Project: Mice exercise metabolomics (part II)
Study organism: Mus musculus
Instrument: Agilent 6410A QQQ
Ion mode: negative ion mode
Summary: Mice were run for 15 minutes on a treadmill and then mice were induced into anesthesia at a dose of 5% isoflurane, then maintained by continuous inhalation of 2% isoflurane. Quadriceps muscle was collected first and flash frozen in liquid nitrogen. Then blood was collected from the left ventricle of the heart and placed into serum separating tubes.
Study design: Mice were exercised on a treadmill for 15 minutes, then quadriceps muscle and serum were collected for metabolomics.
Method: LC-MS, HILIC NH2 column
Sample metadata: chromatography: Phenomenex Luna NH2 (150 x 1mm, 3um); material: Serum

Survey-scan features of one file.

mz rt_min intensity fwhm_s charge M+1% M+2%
177.040 19.25 6.6e2 19 - - -
195.819 19.27 2.0e3 8 - - -
211.938 19.27 9.1e2 9 - - -
449.299 19.27 6.8e2 8 - - -
157.128 19.29 1.4e3 7 - - -
433.302 19.29 1.1e3 14 - - -
176.052 19.29 1.0e3 7 - - -
285.105 19.29 8.3e2 11 - - -
256.243 19.29 8.0e2 6 - - -
395.872 19.29 7.9e2 5 - - -
310.907 19.30 2.0e3 5 - - -
160.848 19.30 1.5e3 8 - - -
290.910 19.30 1.1e3 44 - - -
208.076 19.30 9.2e2 29 - - -
505.279 19.30 7.5e2 48 - - -
198.960 19.32 9.2e2 9 - - -
193.057 19.34 7.8e2 29 - - -
221.846 19.35 7.5e2 32 - - -
334.153 19.35 6.6e2 31 - - -
325.021 19.37 9.9e2 14 - - -
442.868 19.37 7.6e2 13 - - -
195.814 19.39 2.0e3 68 - - -
366.891 19.39 1.7e3 162 - - -
314.909 19.39 1.6e3 33 - - -
194.909 19.40 1.6e3 9 - - -
268.902 19.40 9.4e2 6 - - -
294.996 19.42 1.1e3 23 - - -
162.842 19.44 1.7e3 64 - - -
157.126 19.44 1.6e3 133 - - -
461.273 19.44 1.1e3 115 - - -
195.039 19.45 7.7e2 22 - - -
177.044 19.45 6.7e2 7 - - -
270.937 19.45 6.7e2 9 - - -
194.912 19.47 1.9e3 36 - - -
176.049 19.47 1.2e3 35 - - -
268.906 19.47 1.1e3 7 - - -
285.105 19.47 8.9e2 20 - - -
501.268 19.47 8.3e2 77 - - -
115.081 19.47 7.6e2 15 - - -
337.904 19.49 1.2e3 6 - - -
331.923 19.49 6.8e2 48 - - -
276.932 19.49 6.6e2 10 - - -
397.867 19.50 7.7e2 70 - - -
209.068 19.50 7.7e2 16 - - -
212.936 19.52 1.0e3 10 - - -
290.911 19.54 9.4e2 33 - - -
235.184 19.54 6.8e2 13 - - -
136.940 19.55 1.9e3 22 - - -
272.887 19.55 1.7e3 88 - - -
299.822 19.55 1.3e3 18 - - -
208.072 19.55 9.9e2 10 - - -
143.113 19.55 9.2e2 10 - - -
449.292 19.55 8.7e2 52 - - -
270.901 19.57 7.1e2 6 - - -
219.848 19.59 1.4e3 78 - - -
249.041 19.60 1.6e3 75 - - -
325.024 19.60 1.1e3 44 - - -
440.875 19.60 9.2e2 43 - - -
306.079 19.60 8.5e2 23 - - -
505.273 19.60 8.1e2 8 - - -
276.935 19.62 9.5e2 65 - - -
488.286 19.62 8.0e2 36 - - -
257.822 19.64 1.7e3 104 - - -
398.861 19.64 7.0e2 28 - - -
235.924 19.64 6.6e2 11 - - -
255.825 19.65 1.7e3 57 - - -
134.896 19.65 9.6e2 8 - - -
59.017 19.65 7.7e2 22 - - -
339.037 19.65 6.8e2 62 - - -
283.266 19.67 1.4e3 8 - - -
444.246 19.67 7.7e2 56 - - -
488.283 19.67 7.2e2 13 - - -
116.967 19.69 6.7e2 32 - - -
297.826 19.70 1.6e3 81 - - -
352.862 19.70 6.8e2 19 - - -
136.941 19.72 2.1e3 30 - - -
209.940 19.72 2.0e3 22 - - -
174.959 19.74 1.5e3 12 - - -
268.906 19.77 1.0e3 53 - - -
212.934 19.77 7.5e2 20 - - -
337.900 19.82 1.5e3 32 - - -
311.912 19.84 1.3e3 39 - - -
115.077 19.84 7.6e2 12 - - -
449.291 19.84 7.0e2 8 - - -
259.924 19.85 1.2e3 67 - - -
338.899 19.85 1.1e3 41 - - -
156.949 19.87 8.5e2 80 - - -
370.870 19.87 8.2e2 14 - - -
433.298 19.89 1.3e3 122 - - -
214.917 19.92 1.9e3 92 - - -
196.907 19.92 1.2e3 19 - - -
474.844 19.92 8.6e2 51 - - -
283.268 19.94 1.6e3 57 - - -
339.032 19.94 9.2e2 11 - - -
488.288 19.94 9.0e2 15 - - -
518.852 19.94 7.2e2 21 - - -
162.840 19.95 1.7e3 11 - - -
256.239 19.95 9.6e2 32 - - -
997.013 19.95 8.4e2 126 - - -
635.358 19.97 1.1e3 20 - - -
442.870 19.97 8.8e2 119 - - -
259.821 19.97 6.9e2 26 - - -
330.920 19.99 2.0e3 6 - - -
171.142 19.99 1.0e3 111 - - -
515.285 19.99 6.8e2 73 - - -
335.906 20.00 1.6e3 39 - - -
311.914 20.00 1.1e3 12 - - -
211.935 20.00 1.0e3 35 - - -
261.058 20.02 1.0e3 29 - - -
221.844 20.02 9.8e2 26 - - -
447.277 20.02 7.1e2 8 - - -
314.909 20.05 1.6e3 46 - - -
370.870 20.05 8.4e2 20 - - -
461.276 20.05 8.0e2 9 - - -
208.076 20.05 7.3e2 15 - - -
306.079 20.05 6.7e2 13 - - -
199.808 20.07 1.4e3 49 - - -
505.279 20.07 7.1e2 54 - - -
212.933 20.09 8.0e2 33 - - -
365.890 20.09 7.0e2 18 - - -
290.907 20.10 7.7e2 14 - - -
209.073 20.12 7.0e2 9 - - -
155.949 20.14 1.2e3 53 - - -
235.182 20.14 6.6e2 44 - - -
191.025 20.15 1.7e3 13 - - -
176.049 20.15 1.3e3 8 - - -
259.921 20.15 1.2e3 8 - - -
221.846 20.15 8.2e2 21 - - -
134.897 20.17 1.0e3 35 - - -
290.913 20.17 9.2e2 10 - - -
352.862 20.17 7.9e2 31 - - -
299.823 20.19 1.3e3 82 - - -
311.911 20.20 1.4e3 33 - - -
171.139 20.20 7.4e2 12 - - -
444.240 20.20 6.8e2 24 - - -
635.359 20.22 7.7e2 106 - - -
173.961 20.24 1.7e3 92 - - -
337.900 20.24 1.7e3 24 - - -
395.872 20.24 8.3e2 44 - - -
289.912 20.25 1.3e3 42 - - -
477.269 20.25 1.0e3 26 - - -
268.902 20.27 1.1e3 10 - - -
501.264 20.27 7.2e2 21 - - -
339.033 20.27 6.7e2 13 - - -
174.959 20.29 1.7e3 44 - - -
116.966 20.29 8.2e2 54 - - -
177.044 20.29 6.6e2 6 - - -
313.912 20.30 1.2e3 110 - - -
259.924 20.32 1.1e3 13 - - -
489.280 20.32 1.1e3 78 - - -
306.080 20.32 6.7e2 7 - - -
272.887 20.34 1.2e3 13 - - -
314.909 20.35 1.9e3 50 - - -
274.885 20.35 1.1e3 65 - - -
440.875 20.35 1.1e3 52 - - -
211.935 20.35 9.0e2 8 - - -
332.921 20.37 1.1e3 10 - - -
501.261 20.37 1.1e3 5 - - -
164.838 20.40 7.1e2 59 - - -
209.938 20.42 2.1e3 22 - - -
194.913 20.42 1.6e3 14 - - -
370.876 20.42 9.1e2 8 - - -
285.104 20.44 1.2e3 29 - - -
370.870 20.44 7.2e2 14 - - -
335.906 20.47 1.4e3 13 - - -
365.893 20.47 8.7e2 22 - - -
290.911 20.49 9.8e2 15 - - -
339.034 20.49 7.4e2 25 - - -
214.917 20.50 1.8e3 24 - - -
257.928 20.50 1.6e3 76 - - -
261.059 20.52 1.1e3 79 - - -
325.021 20.52 9.6e2 31 - - -
477.265 20.55 9.6e2 53 - - -
155.948 20.55 7.8e2 8 - - -
442.874 20.55 7.0e2 22 - - -
294.995 20.55 6.9e2 27 - - -
219.847 20.57 1.1e3 18 - - -
260.922 20.57 8.7e2 51 - - -
274.881 20.57 8.5e2 11 - - -
488.283 20.57 7.3e2 56 - - -
982.997 20.59 1.5e3 198 - - -
191.023 20.59 1.4e3 34 - - -
115.078 20.59 8.0e2 18 - - -
352.862 20.60 7.4e2 23 - - -
283.266 20.64 1.7e3 21 - - -
194.910 20.64 1.4e3 9 - - -
440.875 20.64 1.3e3 38 - - -
259.922 20.64 1.3e3 16 - - -
198.958 20.64 1.1e3 94 - - -
174.956 20.65 1.8e3 12 - - -
209.067 20.65 8.9e2 23 - - -
997.007 20.67 7.0e2 14 - - -
196.905 20.69 1.5e3 42 - - -
518.852 20.69 1.0e3 29 - - -
268.903 20.69 8.8e2 17 - - -
365.890 20.69 7.9e2 20 - - -
444.242 20.69 7.2e2 30 - - -
293.892 20.69 7.1e2 23 - - -
329.923 20.69 6.8e2 18 - - -
332.919 20.70 1.2e3 105 - - -
